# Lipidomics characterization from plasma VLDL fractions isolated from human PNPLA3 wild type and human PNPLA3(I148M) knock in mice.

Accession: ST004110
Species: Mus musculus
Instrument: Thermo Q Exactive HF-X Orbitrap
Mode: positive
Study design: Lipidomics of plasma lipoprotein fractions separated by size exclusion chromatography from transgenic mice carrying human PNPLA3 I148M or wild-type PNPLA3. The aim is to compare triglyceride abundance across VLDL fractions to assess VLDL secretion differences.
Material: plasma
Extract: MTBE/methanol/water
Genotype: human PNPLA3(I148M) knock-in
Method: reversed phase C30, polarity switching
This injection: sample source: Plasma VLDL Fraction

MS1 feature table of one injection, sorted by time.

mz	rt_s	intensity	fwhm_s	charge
321.2643	1138	1.5e5	36	-
496.3848	1138	1.4e5	67	-
216.1595	1138	1.3e5	70	-
343.1536	1138	1.2e5	3	-
366.1393	1138	1.2e5	7	-
321.2397	1138	1.1e5	6	-
497.4247	1138	1.0e5	8	-
592.5675	1139	1.6e5	48	-
421.3520	1139	1.6e5	149	-
735.6377	1139	1.5e5	42	-
329.1569	1139	1.3e5	17	-
407.3350	1139	1.1e5	14	-
277.0693	1140	3.1e5	23	-
297.2034	1140	1.5e5	43	-
801.4949	1140	1.4e5	29	-
270.1559	1140	1.4e5	10	-
333.2397	1140	1.3e5	44	-
240.1899	1140	1.1e5	18	-
725.6880	1141	1.4e5	9	-
814.7151	1141	1.3e5	20	-
225.1604	1141	1.3e5	7	-
248.1121	1141	1.1e5	6	-
258.1561	1142	1.6e5	30	-
378.3211	1142	1.5e5	51	-
785.6882	1142	1.4e5	16	-
406.2929	1142	1.2e5	12	-
302.2336	1142	1.2e5	41	-
265.1772	1142	1.1e5	14	-
561.5723	1143	4.0e5	121	-
605.5998	1143	2.9e5	99	1
241.0696	1143	1.8e5	20	-
281.1722	1143	1.7e5	156	-
419.3149	1143	1.6e5	12	-
240.1080	1143	1.4e5	5	-
659.5141	1143	1.4e5	38	-
549.5367	1143	1.4e5	10	-
224.1586	1143	1.2e5	15	-
267.1436	1143	1.1e5	9	-
739.5725	1144	3.6e5	40	-
633.6304	1144	3.1e5	12	-
311.1446	1144	1.6e5	122	-
288.1301	1144	1.1e5	8	-
531.5254	1145	1.5e5	40	-
278.1600	1145	1.3e5	11	-
365.1923	1145	1.2e5	29	-
251.2230	1145	1.2e5	17	-
392.2878	1145	1.2e5	6	-
283.0702	1145	1.1e5	7	-
325.2598	1145	1.1e5	14	-
272.1856	1146	1.6e5	61	-
261.2423	1146	1.3e5	26	-
294.9389	1147	1.7e5	158	-
384.3473	1147	1.7e5	428	-
700.6070	1148	3.6e5	121	-
293.1970	1148	1.3e5	12	-
420.3319	1149	1.7e5	85	-
210.1701	1149	1.6e5	6	-
243.0193	1149	1.5e5	97	-
201.1235	1149	1.3e5	38	-
722.5894	1150	4.3e5	161	-
385.2926	1150	2.2e5	298	-
341.1117	1150	1.6e5	39	-
408.3323	1150	1.6e5	61	-
732.6180	1150	1.5e5	4	-
210.0985	1150	1.4e5	45	-
740.5786	1150	1.3e5	10	-
295.2242	1150	1.2e5	12	-
413.3235	1150	1.2e5	6	-
315.1222	1150	1.0e5	4	-
591.5650	1151	3.9e5	120	-
1017.8939	1151	3.5e5	8	1
995.9125	1151	2.1e5	9	1
452.3582	1151	1.7e5	426	-
337.1602	1151	1.5e5	14	-
432.2383	1151	1.2e5	13	-
279.1576	1151	1.1e5	17	-
634.6329	1151	1.1e5	5	-
297.1922	1151	9.7e4	5	-
213.1096	1152	3.8e5	386	-
281.1596	1152	1.3e5	9	-
291.2538	1152	1.7e5	170	-
341.1570	1152	1.5e5	46	-
271.1764	1152	1.5e5	44	-
305.1571	1152	1.4e5	17	-
297.2033	1152	1.3e5	21	-
309.1670	1152	1.1e5	6	-
419.3151	1152	1.1e5	4	-
210.1795	1153	2.1e5	492	-
335.9782	1153	1.4e5	27	-
321.2035	1153	1.2e5	10	-
263.1865	1154	1.5e5	12	-
216.1456	1154	1.1e5	12	-
215.1389	1154	9.8e4	9	-
210.0851	1155	1.4e5	17	-
240.1530	1155	1.4e5	67	-
692.6147	1155	1.1e5	12	-
353.1931	1156	1.1e5	9	-
238.1662	1156	1.1e5	5	-
265.0034	1157	1.3e5	31	-
304.1211	1157	1.3e5	7	-
337.1378	1160	1.2e5	12	-
240.1809	1160	1.2e5	8	-
321.2644	1160	1.1e5	18	-
302.2338	1160	1.1e5	5	-
327.1777	1161	2.0e5	423	-
254.1609	1161	1.6e5	118	-
339.2503	1161	1.1e5	4	-
241.1546	1161	1.0e5	7	-
966.7549	1162	1.6e5	3	-
294.2278	1162	1.2e5	6	-
333.2397	1162	1.1e5	23	-
421.3519	1163	1.6e5	48	-
240.1900	1163	1.3e5	13	-
212.1951	1163	1.2e5	9	-
224.1586	1163	1.2e5	5	-
295.1514	1163	1.1e5	9	-
283.0700	1163	1.1e5	11	-
341.2299	1164	1.2e5	5	-
228.1455	1164	1.2e5	15	-
438.2275	1164	1.1e5	6	-
267.1929	1164	1.1e5	8	-
344.1761	1165	3.3e5	167	-
338.1080	1165	1.6e5	27	-
360.3237	1165	1.6e5	39	-
277.2020	1165	1.5e5	79	-
204.1240	1165	1.5e5	12	-
335.2190	1165	1.3e5	11	-
337.1980	1165	1.2e5	8	-
369.3494	1165	1.1e5	10	-
562.5756	1166	1.7e5	99	-
229.1047	1166	1.6e5	107	-
270.1559	1166	1.5e5	15	-
211.1441	1166	1.4e5	13	-
207.1492	1166	1.4e5	65	-
415.3032	1167	3.0e5	330	-
343.2457	1167	1.4e5	32	-
429.3189	1167	1.3e5	34	-
276.1568	1167	1.2e5	10	-
406.2930	1167	1.2e5	32	-
740.7010	1167	1.3e5	16	-
251.1253	1168	1.5e5	18	-
261.1961	1168	1.5e5	28	-
746.5633	1168	1.5e5	23	-
365.1924	1168	1.5e5	33	-
453.3983	1168	1.4e5	12	-
413.3238	1168	1.2e5	22	-
475.3937	1168	1.2e5	12	-
295.0900	1169	9.9e4	9	-
369.2977	1170	2.3e5	261	-
221.1012	1170	1.9e5	127	-
218.1081	1170	1.8e5	118	-
240.1531	1170	1.4e5	26	-
275.1466	1170	1.4e5	23	-
210.0850	1170	1.4e5	12	-
259.1519	1170	1.3e5	13	-
373.1833	1170	1.2e5	8	-
230.2478	1170	1.2e5	8	-
497.4247	1170	1.2e5	22	-
244.1405	1171	1.4e5	21	-
222.1713	1171	1.3e5	7	-
257.1359	1172	1.8e5	382	-
210.1699	1172	1.5e5	23	-
513.4195	1173	1.3e5	34	-
353.1934	1173	1.3e5	7	-
341.2298	1173	1.1e5	5	-
295.2492	1174	1.9e5	283	-
381.3402	1174	1.5e5	6	-
249.1332	1174	1.3e5	9	-
243.1703	1174	1.0e5	6	-
766.7174	1175	1.8e5	41	-
231.1350	1176	1.8e5	188	-
483.2721	1176	1.5e5	19	-
259.1400	1177	2.8e5	194	-
281.1599	1177	1.5e5	22	-
283.2243	1178	3.2e5	117	-
309.2034	1178	1.7e5	322	-
364.3053	1178	1.4e5	13	-
659.5141	1178	1.3e5	10	-
341.1569	1178	1.3e5	18	-
367.1711	1178	1.0e5	8	-
282.1175	1179	1.7e5	175	-
261.1961	1179	1.5e5	35	-
339.2503	1179	1.0e5	4	-
816.7102	1180	1.8e5	11	1
265.1324	1180	1.5e5	10	-
240.1081	1180	1.4e5	40	-
279.1573	1180	1.4e5	33	-
258.1561	1180	1.3e5	19	-
620.5989	1180	1.2e5	11	-
281.2335	1181	1.4e5	35	-
224.9425	1181	1.4e5	36	-
210.0986	1181	1.4e5	24	-
866.7241	1181	1.1e5	5	-
680.5787	1181	3.1e5	159	-
257.1360	1181	1.6e5	18	-
335.9781	1181	1.4e5	8	-
212.1758	1181	1.3e5	84	-
325.2597	1181	1.1e5	7	-
746.6600	1182	1.8e5	18	-
297.2034	1182	1.5e5	17	-
